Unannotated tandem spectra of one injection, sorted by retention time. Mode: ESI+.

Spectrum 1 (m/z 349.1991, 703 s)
347.124 999
160.138 903
236.824 822
347.170 774
227.253 742
90.978 726
347.200 726
111.110 709
324.138 709
333.144 693
347.247 677
146.895 661
308.076 628
238.837 597

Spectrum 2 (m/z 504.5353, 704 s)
437.233 999
319.142 616
359.226 606
226.950 566
421.215 535
441.287 525
499.781 515
399.224 505
438.279 505
155.070 494
210.118 494
313.097 484
323.182 474
433.233 464
259.116 454
502.308 444
496.992 434
178.117 424
54.902 414
320.865 394
436.930 394
474.381 394
166.014 384
401.059 384
419.153 384
501.281 384
451.244 374
457.285 374

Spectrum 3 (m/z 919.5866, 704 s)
257.099 999
260.166 270
261.131 254
258.102 167
259.108 82
260.084 60
258.175 56
916.725 52
158.961 47
259.076 47
237.075 44
161.134 42
253.060 38
260.121 38
270.990 38
226.952 34
257.259 34
784.062 34
851.712 34
108.873 33
129.990 33
255.183 33
257.190 32
259.153 32
616.685 32
916.576 32
157.807 32
294.938 32

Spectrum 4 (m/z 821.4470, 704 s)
685.436 999
686.438 560
160.111 216
687.438 216
162.127 146
753.431 108
226.949 97
819.622 97
157.081 96
163.131 96
817.599 96
818.619 93
242.925 90
582.580 79
819.482 79
167.976 77
688.052 77
185.987 76
425.207 74
156.986 73
616.503 73
688.449 70
268.966 68
301.141 68
415.187 68
161.109 65
271.016 65
420.890 65

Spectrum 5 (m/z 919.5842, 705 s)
257.100 999
260.165 250
261.132 225
258.105 134
259.084 65
259.115 54
261.166 42
685.433 40
226.954 35
265.961 33
258.143 33
916.594 27
445.954 24
262.136 23
789.985 23
916.741 21
430.938 21
82.899 21
852.728 21

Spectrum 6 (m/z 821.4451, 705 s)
685.434 999
686.438 545
687.439 337
162.128 144
817.598 124
818.622 116
164.142 86
819.612 86
498.897 70
158.964 68
256.905 59
257.090 59
596.892 58
521.646 56
683.359 56
542.254 55
801.834 55
158.100 54
731.315 54
815.532 54
819.551 54
121.083 53
129.992 53
159.969 52
300.970 52
469.920 52
807.190 52
147.103 51

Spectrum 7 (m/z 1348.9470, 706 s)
685.434 999
686.439 607
687.437 127
430.912 119
478.312 85
916.886 76
441.944 74
184.058 69
416.973 67
519.427 66
605.899 57
247.105 56
660.794 56
703.448 56
741.969 56
498.892 55
621.290 55
855.690 55
469.923 53
515.891 53
566.909 53
634.847 53
1345.016 50
701.396 49
1081.766 49
362.922 46
702.846 45
226.955 42

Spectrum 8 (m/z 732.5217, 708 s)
687.444 999
688.449 399
663.452 316
686.441 230
664.459 157
551.331 121
495.270 105
607.392 91
608.389 91
728.464 77
685.437 63
226.950 62
552.328 59
665.461 57
430.913 57
729.468 57
609.384 49
730.464 46
379.103 42
242.820 41
496.281 41
661.122 41
698.969 40
149.188 40
679.511 39
689.450 39
371.238 38
261.132 36

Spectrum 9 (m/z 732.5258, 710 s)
687.441 999
688.442 785
495.264 271
439.200 254
663.455 221
728.461 200
686.436 199
664.457 172
551.324 163
729.456 134
552.324 131
226.949 121
607.388 113
665.463 107
690.462 101
732.524 97
496.264 88
689.442 76
691.328 67
729.302 65
705.436 63
730.549 63
497.266 59
127.120 58
227.952 58
549.849 58
699.465 58
687.102 57

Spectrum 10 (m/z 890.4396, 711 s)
226.950 999
227.087 532
231.085 374
229.142 258
685.436 236
229.103 190
231.124 188
227.154 168
228.958 134
230.102 132
158.965 130
686.440 126
232.078 108
227.127 99
230.153 97
475.937 97
558.904 95
467.817 93
485.894 91
726.467 89
253.823 87
727.444 87
229.063 85
614.493 83
161.017 81
228.981 79
294.937 79
59.077 75

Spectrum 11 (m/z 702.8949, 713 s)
663.451 999
430.915 461
551.328 420
607.392 361
226.953 350
495.264 281
566.891 240
362.928 167
498.901 112
158.963 102
634.878 86
699.482 83
439.206 81
685.427 69
698.985 63
364.886 59
567.893 59
178.064 56
54.963 55
184.074 53
383.178 52
668.446 50
443.028 49
571.397 49
457.211 47
313.210 46
389.776 46
169.195 45

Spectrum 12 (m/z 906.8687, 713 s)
245.099 999
226.951 474
903.560 256
243.083 232
243.122 198
498.900 160
247.112 158
903.735 152
245.138 146
770.850 146
124.929 134
702.866 132
904.573 130
430.910 124
838.832 124
685.436 120
228.124 112
240.155 112
244.169 112
263.241 112
634.872 108
245.260 106
700.909 106
241.111 104
244.080 104
246.191 104
137.978 102
198.956 98

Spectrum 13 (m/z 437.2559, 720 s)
435.243 999
226.957 743
403.765 704
434.261 691
306.980 640
216.921 627
429.790 627
175.959 602
309.183 602
427.006 602
252.873 564
331.283 564
221.972 551
393.307 538
240.145 525
435.305 525
265.969 512
272.939 512
433.121 512
254.813 500
395.318 500
408.786 500
324.998 486
434.209 486
293.109 461
340.215 461
346.323 461
367.063 461

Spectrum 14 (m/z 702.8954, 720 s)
663.455 999
495.265 993
551.329 590
226.950 445
439.203 426
430.913 377
362.929 293
566.891 252
498.895 241
607.389 234
158.964 205
431.919 186
383.141 165
700.405 140
686.435 115
355.821 103
699.464 97
226.860 85
486.434 83
655.413 79
363.170 74
667.666 74
143.034 73
430.698 73
147.893 71
81.909 70
265.953 68
277.172 68

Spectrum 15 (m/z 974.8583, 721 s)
315.106 999
315.227 623
313.210 436
702.862 286
226.949 265
309.129 232
316.108 201
838.837 160
314.212 149
317.109 144
905.763 127
311.222 120
158.961 109
312.197 109
316.320 101
175.208 99
317.172 99
430.906 95
686.237 87
904.749 87
289.022 82
770.841 80
316.232 79
906.825 79
192.209 76
535.574 76
603.055 76
261.961 73

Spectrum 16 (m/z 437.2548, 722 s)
435.215 999
229.834 504
307.137 477
373.729 477
397.191 414
346.353 405
366.183 405
371.230 387
408.915 378
253.877 369
435.368 369
301.248 360
122.101 351
320.861 351
429.307 351
189.967 324

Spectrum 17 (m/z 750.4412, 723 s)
685.437 999
709.381 951
710.381 741
711.382 570
712.384 379
686.440 346
495.266 196
663.454 96
664.461 85
693.349 84
713.383 83
496.269 61
710.478 61
552.330 58
687.442 58
322.735 51
607.388 51
699.072 51
686.717 48
226.974 44
422.385 43
158.972 41
747.535 41
695.343 40
623.354 40
445.355 39
503.337 39
653.330 39

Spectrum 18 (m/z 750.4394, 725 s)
709.379 999
685.434 599
711.377 482
710.382 393
686.440 247
712.379 180
663.455 99
694.351 86
693.348 84
713.381 75
495.262 64
664.456 58
695.343 55
687.437 48
653.319 40
551.320 37
542.934 32
552.324 29
135.004 28
315.064 27
521.236 26
415.170 25
602.293 25
714.367 25
670.705 24
380.288 24
607.374 24
270.993 23

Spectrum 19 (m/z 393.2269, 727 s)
391.181 999
273.044 876
322.205 842
188.975 789
226.947 754
254.943 719
197.975 701
382.168 701
195.135 666
328.179 666
190.966 649
391.249 649
190.939 631
327.725 631
375.203 631
141.974 613

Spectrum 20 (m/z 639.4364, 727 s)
637.388 999
569.307 840
226.953 500
227.973 382
256.913 347
583.294 340
214.064 319
239.978 319
331.159 305
606.866 298
630.461 298
527.879 292
613.334 292
158.961 285
216.917 285
225.182 285
575.392 285
601.365 285
553.301 278
556.193 278
636.646 278
327.214 271
186.093 264
363.937 264
637.278 264
272.255 257
336.919 257
375.199 257

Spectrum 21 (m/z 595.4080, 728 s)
362.929 999
593.289 781
550.589 712
525.284 682
196.793 593
428.273 524
354.337 514
185.077 475
460.868 465
568.893 465
593.378 445
467.933 435
124.831 425
391.919 425
523.283 425
546.352 425
226.956 415
384.339 415
401.123 406
155.973 396
201.162 396
294.002 386
393.212 386
431.921 376
549.393 376
567.944 376
325.062 366
347.153 366

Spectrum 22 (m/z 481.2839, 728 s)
441.288 999
479.232 649
478.276 427
238.108 418
206.094 376
408.368 376
292.776 367
356.227 358
327.225 350
441.066 350
454.067 350
479.265 350
252.162 341
267.142 341
396.145 341
397.156 341
230.117 333
132.051 324
417.139 316
458.777 299

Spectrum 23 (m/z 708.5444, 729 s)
663.456 999
495.267 914
551.330 510
664.458 449
496.270 266
439.204 180
552.331 173
607.393 143
665.460 110
608.393 81
440.207 67
497.273 50
383.141 50
553.337 36
609.394 24
441.209 23

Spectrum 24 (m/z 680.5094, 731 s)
663.453 999
495.264 879
664.458 450
439.202 340
496.269 228
551.328 207
607.393 134
552.331 101
665.463 75
497.271 64
608.396 63
440.206 50
553.341 35
666.454 32
609.399 27
270.976 26
383.140 26
384.132 25
552.396 25
678.463 25
474.933 23
677.485 22
573.529 21

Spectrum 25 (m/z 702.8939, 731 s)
495.267 999
663.453 906
551.327 454
430.915 426
226.949 356
439.207 296
607.393 296
158.963 219
362.922 201
566.895 165
685.442 156
686.444 125
383.134 123
700.396 112
664.445 109
431.915 89
214.111 77
367.219 72
415.945 69
432.915 69
498.907 69
317.091 68
639.404 68
449.176 66
551.218 64
699.566 64
50.896 62
64.999 61

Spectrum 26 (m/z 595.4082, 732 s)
525.292 999
526.287 380
592.492 343
469.234 328
359.207 317
362.946 276
593.498 276
311.295 250
460.863 250
593.347 245
309.999 234
568.096 229
314.182 213
551.582 213
172.067 208
331.171 208
362.916 208
592.442 208
111.043 203
592.626 203
240.034 198
582.440 198
591.420 198
412.269 192
461.863 192
584.170 192
158.962 187
325.224 187

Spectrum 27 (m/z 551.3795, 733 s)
298.308 999
481.256 739
295.947 569
540.438 529
417.427 519
483.171 509
298.343 469
266.957 459
549.444 459
299.327 449
542.781 449
293.021 440
482.078 440
68.893 419
213.009 419
482.257 419
507.299 399
214.795 390
340.395 390
549.327 390
228.235 380
243.120 380
548.875 380
184.898 349
268.298 349
527.387 349
549.407 349
226.952 330

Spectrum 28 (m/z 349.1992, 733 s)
347.169 999
347.136 637
146.934 582
320.736 560
80.072 549
186.957 538
190.233 494
196.893 472
293.972 450
294.777 450
160.140 406
226.950 406
179.162 384

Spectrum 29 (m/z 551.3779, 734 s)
481.265 999
549.213 706
549.292 605
549.349 541
226.952 486
153.052 458
548.375 449
134.089 440
381.197 440
426.283 431
482.274 431
381.158 422
457.304 412
479.517 403
331.171 394
481.091 394
298.347 385
322.163 385
158.959 367
218.924 367
263.138 357
480.332 357
528.397 357
548.619 348
285.105 330
340.240 330
549.467 321

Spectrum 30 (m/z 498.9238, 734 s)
226.950 999
362.927 275
158.964 137
227.951 124
497.326 106
363.927 93
226.896 82
463.935 80
396.723 77
157.018 72
497.390 72
393.208 71
496.531 69
496.805 69
275.103 68
361.129 68
411.243 68
497.280 66
316.984 63
364.931 61
433.196 61
427.179 60
439.763 60
497.225 60
333.118 58
496.340 56
265.960 53
455.315 53

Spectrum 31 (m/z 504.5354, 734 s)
437.237 999
433.746 715
166.094 578
268.735 558
487.536 519
300.975 509
223.948 500
436.336 500
241.062 490
433.234 490
435.252 490
501.261 450
250.894 411
362.177 411
460.974 411
429.184 401
389.862 392
501.464 392
257.166 382
268.960 382
447.023 372
441.295 362
347.231 352
501.301 352
265.152 343
148.896 323
265.962 274
502.491 264

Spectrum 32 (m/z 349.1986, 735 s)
347.130 999
347.167 515
273.137 468
313.858 398
306.089 343
160.151 336
217.073 328
315.807 297
123.870 281
309.828 281
347.250 273

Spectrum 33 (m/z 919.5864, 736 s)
257.101 999
260.166 213
258.103 175
261.132 158
226.953 89
259.075 59
259.108 54
262.135 49
362.939 40
917.755 36
253.760 34
255.153 34
685.429 33
686.435 31
917.577 29
470.788 29
687.429 28
261.169 28
260.759 27
917.810 27
853.736 26
168.074 26
253.061 25
571.897 25
212.223 25
250.053 24
257.064 24
123.935 24

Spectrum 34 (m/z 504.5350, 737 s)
226.951 999
417.298 746
311.216 683
502.307 670
408.746 645
444.986 620
421.225 582
267.289 556
346.038 556
501.354 556
502.263 556
437.238 518
502.080 518
438.242 493
459.306 493
502.472 481
472.110 468
501.296 468
333.126 455
438.396 455
502.374 455
502.606 455
200.097 443
457.266 443

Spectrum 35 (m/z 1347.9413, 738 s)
685.435 999
686.435 440
687.442 173
664.454 48
430.910 42
663.465 34
158.964 32
685.627 30
510.270 29
378.909 27
646.357 26
607.379 26
388.774 25
1209.344 25
226.950 24
513.020 24
457.205 24
665.126 23
699.592 23
486.930 22
511.930 22
656.753 22
670.839 22
726.457 22
1043.788 22
681.460 21
829.825 21
998.459 21

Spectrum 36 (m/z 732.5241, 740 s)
687.440 999
688.439 435
663.451 214
439.194 176
686.435 156
551.322 130
496.267 122
689.444 118
664.461 93
495.264 93
728.456 82
497.277 63
665.459 61
430.907 58
226.948 53
552.324 52
730.451 47
343.211 46
654.561 43
431.936 42
729.471 42
687.247 40
267.174 39
435.931 39
265.956 38
688.588 38
313.233 35
620.395 35

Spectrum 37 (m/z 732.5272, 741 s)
687.439 999
688.441 318
663.450 302
686.439 152
551.325 145
495.266 101
728.466 94
496.259 87
664.450 87
729.463 82
552.337 67
689.446 66
439.195 57
607.388 57
226.949 53
688.625 49
362.923 45
216.923 38
553.333 33
665.457 33
705.503 33
136.077 31
390.329 30
211.091 28
316.106 28
460.880 28
339.228 27
639.903 27

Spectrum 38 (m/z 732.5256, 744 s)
687.441 999
663.445 212
688.441 184
664.453 137
686.433 128
226.949 108
495.266 105
689.446 84
551.327 69
496.264 64
728.462 57
729.463 53
608.381 49
607.383 47
362.927 46
430.917 35
402.247 33
705.446 33
552.335 32
267.171 31
439.201 30
420.200 29
553.332 27
403.253 27
397.739 26
685.429 26
699.945 26
402.766 25

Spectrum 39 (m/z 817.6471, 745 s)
685.436 999
815.515 472
686.439 403
150.128 322
151.129 108
727.455 101
158.959 93
270.981 93
687.444 78
542.914 72
547.846 72
813.884 72
169.045 69
496.268 68
152.131 60
409.156 60
157.087 59
556.640 59
611.007 58
673.894 58
685.637 58
808.042 58
209.118 57
153.102 55
475.977 55
784.519 55
156.137 54
606.113 54

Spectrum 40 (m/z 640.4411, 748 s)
226.954 999
569.318 629
311.294 500
637.423 500
638.140 467
225.975 435
435.306 427
574.178 419
419.247 403
325.278 371
637.353 371
554.376 363
312.291 354
551.433 354
570.317 354
158.964 346
301.138 346
593.067 346
515.177 338
638.375 330
162.996 322
541.309 322
637.482 322
260.020 314
637.549 314
638.442 314
583.205 306
171.061 298

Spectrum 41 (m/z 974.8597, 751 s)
315.105 999
226.951 659
315.220 497
430.919 403
702.862 351
309.129 349
362.926 336
770.849 325
838.847 325
566.882 246
294.939 194
906.830 185
703.872 170
313.209 168
316.105 166
158.965 161
905.755 148
904.721 137
231.072 133
800.463 133
685.438 131
318.090 120
601.511 116
634.888 116
313.173 113
498.886 109
815.495 109
226.915 107

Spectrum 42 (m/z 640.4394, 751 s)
637.409 999
283.262 519
284.273 464
315.286 395
620.757 395
158.969 379
230.090 379
308.103 379
556.240 379
569.319 372
637.660 372
171.001 348
270.197 348
378.904 348
362.926 341
311.278 333
160.967 325
296.943 325
595.330 317
638.508 317
159.969 310
570.310 310
607.464 310
600.303 302
570.364 294
573.285 294
302.945 286
508.047 286

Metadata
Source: Pseudomonas
Mass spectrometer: maXis
Preparation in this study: Bacterial cultures extracted with ethyl acetate or methanol; LC-MS on a maXis qTOF.
Extract: methanol
Project: Pseudomonas Isolates HumanLung CF
